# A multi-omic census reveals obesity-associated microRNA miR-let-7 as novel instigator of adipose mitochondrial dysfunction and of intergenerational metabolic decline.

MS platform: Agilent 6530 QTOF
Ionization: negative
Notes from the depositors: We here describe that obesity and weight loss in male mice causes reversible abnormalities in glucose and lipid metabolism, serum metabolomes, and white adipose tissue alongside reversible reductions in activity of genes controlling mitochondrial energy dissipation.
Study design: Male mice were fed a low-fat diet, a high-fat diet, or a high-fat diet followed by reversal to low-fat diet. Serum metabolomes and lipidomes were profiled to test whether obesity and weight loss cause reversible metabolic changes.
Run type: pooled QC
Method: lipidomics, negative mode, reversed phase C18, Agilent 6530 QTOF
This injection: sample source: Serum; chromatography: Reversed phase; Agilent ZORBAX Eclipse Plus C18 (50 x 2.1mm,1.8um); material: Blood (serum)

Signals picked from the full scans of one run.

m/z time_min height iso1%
113.100 9.57 8.2e2 -
341.112 9.58 1.2e3 -
611.311 9.58 9.2e2 -
113.073 9.58 1.3e3 -
608.991 9.58 1.0e3 -
777.006 9.58 8.9e2 -
223.183 9.58 8.5e2 -
279.233 9.59 1.6e3 -
321.001 9.59 1.5e3 -
447.032 9.59 1.1e3 -
365.026 9.59 1.1e3 -
340.125 9.60 9.5e2 -
567.010 9.60 9.1e2 -
269.092 9.60 1.0e3 -
253.030 9.60 9.3e2 -
520.967 9.61 8.4e2 -
1034.327 9.61 1.2e3 -
160.975 9.61 1.1e3 -
456.996 9.61 1.9e3 -
473.400 9.61 9.7e2 -
113.070 9.62 1.4e3 -
179.056 9.62 8.6e2 -
376.100 9.62 1.2e3 -
365.031 9.62 1.1e3 -
358.993 9.62 9.3e2 -
367.000 9.63 9.2e2 -
1176.781 9.63 9.0e2 -
265.148 9.63 1.4e3 -
389.290 9.63 1.1e3 -
159.079 9.63 1.1e3 -
219.005 9.63 9.0e2 -
223.141 9.64 1.5e3 -
305.215 9.64 1.5e3 -
101.000 9.64 9.7e2 -
220.999 9.64 8.4e2 -
390.003 9.64 8.2e2 -
447.037 9.65 9.5e2 -
523.003 9.65 9.4e2 -
353.201 9.66 8.5e2 -
321.001 9.66 1.4e3 -
